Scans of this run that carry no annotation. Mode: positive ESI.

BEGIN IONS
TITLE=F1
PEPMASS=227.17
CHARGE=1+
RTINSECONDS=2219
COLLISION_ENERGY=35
100.06 5
209.15 100
END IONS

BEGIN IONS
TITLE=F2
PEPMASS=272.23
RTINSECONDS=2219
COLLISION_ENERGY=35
227.15 100
230.90 31
254.87 4
END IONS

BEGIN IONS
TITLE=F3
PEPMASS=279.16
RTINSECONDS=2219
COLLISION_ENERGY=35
147.02 4
148.97 16
153.08 4
166.97 28
201.15 4
204.84 100
237.34 5
258.68 3
261.06 12
END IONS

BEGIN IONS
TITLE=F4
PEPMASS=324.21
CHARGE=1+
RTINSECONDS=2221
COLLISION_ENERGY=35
212.11 3
268.16 100
END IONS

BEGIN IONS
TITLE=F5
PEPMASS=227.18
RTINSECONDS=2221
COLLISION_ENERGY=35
100.00 7
209.22 100
END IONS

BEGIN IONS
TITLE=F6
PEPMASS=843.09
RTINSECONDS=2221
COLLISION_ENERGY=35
578.17 89
804.26 100
END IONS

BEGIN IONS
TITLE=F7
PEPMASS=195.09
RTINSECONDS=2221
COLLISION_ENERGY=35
88.95 12
94.84 3
133.05 15
133.93 3
138.01 100
150.93 7
153.32 3
153.94 12
166.90 4
174.55 5
177.04 9
183.25 3
194.95 7
END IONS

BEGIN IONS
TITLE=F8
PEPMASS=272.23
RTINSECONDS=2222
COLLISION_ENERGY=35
190.90 6
227.11 100
230.13 14
231.49 3
244.29 4
253.64 11
254.52 14
255.37 5
END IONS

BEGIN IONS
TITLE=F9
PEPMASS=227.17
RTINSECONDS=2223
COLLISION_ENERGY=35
209.15 100
END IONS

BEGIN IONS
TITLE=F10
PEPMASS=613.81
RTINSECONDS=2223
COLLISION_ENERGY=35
357.32 100
496.06 25
548.85 42
560.60 73
577.48 86
596.77 74
613.93 31
END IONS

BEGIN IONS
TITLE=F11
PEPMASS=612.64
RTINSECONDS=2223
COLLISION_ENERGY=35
404.82 26
420.11 15
544.56 100
END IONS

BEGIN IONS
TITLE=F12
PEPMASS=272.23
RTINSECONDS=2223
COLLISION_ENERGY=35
147.01 8
181.22 5
212.07 9
216.00 5
227.24 100
229.12 10
230.84 5
254.19 13
END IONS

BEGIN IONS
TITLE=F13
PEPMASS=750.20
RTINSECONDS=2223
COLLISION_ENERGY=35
403.04 25
486.73 43
619.17 16
703.36 30
705.91 20
728.75 79
732.18 100
END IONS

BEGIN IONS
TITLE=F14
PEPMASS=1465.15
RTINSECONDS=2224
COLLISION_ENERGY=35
426.53 53
590.56 36
1455.79 100
END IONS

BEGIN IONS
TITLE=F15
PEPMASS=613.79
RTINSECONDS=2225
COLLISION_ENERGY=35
248.46 85
315.30 25
390.75 34
512.52 33
570.58 14
595.00 100
596.75 15
END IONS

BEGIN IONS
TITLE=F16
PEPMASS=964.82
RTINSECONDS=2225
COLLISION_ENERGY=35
558.89 12
561.43 57
608.41 21
880.31 100
END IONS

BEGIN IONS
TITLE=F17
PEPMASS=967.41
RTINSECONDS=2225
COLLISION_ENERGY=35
893.48 35
898.06 100
929.60 33
END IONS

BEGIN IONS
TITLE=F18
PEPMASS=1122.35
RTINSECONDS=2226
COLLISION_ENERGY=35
564.24 46
646.34 39
878.22 49
890.18 100
989.89 99
991.24 12
1122.36 44
END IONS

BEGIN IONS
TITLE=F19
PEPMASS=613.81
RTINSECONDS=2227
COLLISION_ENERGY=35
244.10 90
575.12 100
606.92 41
END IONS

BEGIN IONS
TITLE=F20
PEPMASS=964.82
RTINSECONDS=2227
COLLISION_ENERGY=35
937.01 24
938.06 100
END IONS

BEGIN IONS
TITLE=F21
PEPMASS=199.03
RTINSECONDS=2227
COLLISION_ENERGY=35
71.92 22
83.06 42
83.84 17
93.11 25
96.92 30
98.00 49
110.83 100
113.14 4
114.20 19
116.98 23
121.07 13
122.98 12
128.22 14
135.01 4
157.95 94
162.00 8
163.18 6
181.16 47
END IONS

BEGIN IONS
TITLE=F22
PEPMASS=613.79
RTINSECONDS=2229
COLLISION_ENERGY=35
361.42 100
533.97 11
577.93 26
595.25 23
596.80 49
END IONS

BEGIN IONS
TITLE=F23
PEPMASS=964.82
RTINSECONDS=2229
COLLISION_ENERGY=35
684.89 100
873.55 41
END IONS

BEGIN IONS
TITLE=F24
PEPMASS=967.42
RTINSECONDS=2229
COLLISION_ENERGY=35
576.83 69
870.18 87
925.90 100
END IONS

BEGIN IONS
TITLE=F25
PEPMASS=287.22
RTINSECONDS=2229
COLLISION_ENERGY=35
107.16 44
118.93 25
155.16 84
160.51 19
171.23 57
174.86 24
181.03 19
199.35 25
213.30 34
215.16 29
217.54 27
223.28 35
225.08 45
231.10 57
245.36 31
246.56 41
250.99 57
259.17 40
263.94 49
269.08 100
270.16 82
END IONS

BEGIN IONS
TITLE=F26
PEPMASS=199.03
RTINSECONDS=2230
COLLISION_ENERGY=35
68.69 16
72.13 13
79.18 11
81.02 8
82.89 16
85.21 5
94.97 7
96.78 8
98.93 6
99.87 9
111.29 3
114.16 10
121.11 9
122.00 11
123.14 4
125.04 6
126.07 11
135.10 7
139.03 13
142.22 19
156.94 4
157.90 100
161.06 6
168.92 6
181.15 7
END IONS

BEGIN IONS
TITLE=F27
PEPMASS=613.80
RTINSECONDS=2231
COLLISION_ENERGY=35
279.20 100
344.10 15
456.28 39
END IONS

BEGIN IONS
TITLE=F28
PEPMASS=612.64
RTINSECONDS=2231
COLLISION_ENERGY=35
293.36 20
397.30 14
594.78 100
596.83 50
END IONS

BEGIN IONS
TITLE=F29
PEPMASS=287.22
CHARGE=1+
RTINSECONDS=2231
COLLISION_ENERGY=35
174.71 12
181.11 12
193.10 12
194.87 10
209.15 16
222.98 42
224.98 100
240.99 23
242.16 4
245.93 28
250.63 9
251.24 8
257.06 16
258.97 13
263.90 9
268.53 9
269.30 60
END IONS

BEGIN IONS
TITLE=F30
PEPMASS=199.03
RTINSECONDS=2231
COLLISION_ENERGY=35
69.83 22
81.04 20
88.88 14
94.92 39
97.04 83
99.99 93
106.96 36
121.12 45
122.25 19
125.08 28
128.00 17
135.23 11
139.09 31
152.98 56
156.30 7
157.45 58
163.09 29
163.93 54
171.13 11
181.12 100
END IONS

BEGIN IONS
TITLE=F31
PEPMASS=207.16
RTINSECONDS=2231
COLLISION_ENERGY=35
88.88 4
133.03 30
145.00 30
151.08 100
189.18 6
END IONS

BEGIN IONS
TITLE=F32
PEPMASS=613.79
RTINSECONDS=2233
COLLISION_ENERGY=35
595.88 100
END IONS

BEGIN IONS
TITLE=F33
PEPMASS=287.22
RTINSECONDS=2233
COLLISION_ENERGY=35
84.76 11
98.85 36
156.91 17
183.14 22
206.06 57
222.98 13
255.84 84
264.22 31
269.07 100
END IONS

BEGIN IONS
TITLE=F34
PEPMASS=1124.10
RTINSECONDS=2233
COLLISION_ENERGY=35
460.08 69
571.76 97
787.46 100
END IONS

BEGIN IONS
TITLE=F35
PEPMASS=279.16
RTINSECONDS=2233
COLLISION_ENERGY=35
149.07 20
166.87 21
204.75 100
205.39 4
216.28 5
223.10 5
234.09 7
236.35 4
237.46 6
243.37 5
251.17 7
261.13 13
END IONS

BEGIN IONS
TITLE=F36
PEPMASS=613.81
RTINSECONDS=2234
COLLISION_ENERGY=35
195.02 62
521.25 36
595.92 100
596.60 97
END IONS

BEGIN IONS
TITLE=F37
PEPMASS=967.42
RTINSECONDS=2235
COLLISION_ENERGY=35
967.54 100
END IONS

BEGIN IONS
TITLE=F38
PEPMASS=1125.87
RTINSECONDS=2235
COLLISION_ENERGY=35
350.41 100
END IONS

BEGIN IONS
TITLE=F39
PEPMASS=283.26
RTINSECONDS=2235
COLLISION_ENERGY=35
82.78 7
89.22 4
94.99 6
111.05 8
122.98 6
133.19 11
143.10 7
163.16 4
164.94 6
167.19 5
171.02 4
177.00 14
195.25 9
211.15 4
213.31 4
221.14 4
227.84 6
239.13 9
242.11 10
247.23 39
265.26 100
END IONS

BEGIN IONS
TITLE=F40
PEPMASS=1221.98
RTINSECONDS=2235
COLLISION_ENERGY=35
413.82 8
483.40 17
779.08 5
866.47 15
877.28 9
878.16 22
890.33 9
906.33 10
978.10 16
979.03 4
990.26 78
991.26 5
1090.09 100
1222.17 82
END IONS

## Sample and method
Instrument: LTQ-FT (Thermo Fisher Scientific)
Run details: blank injection
Study: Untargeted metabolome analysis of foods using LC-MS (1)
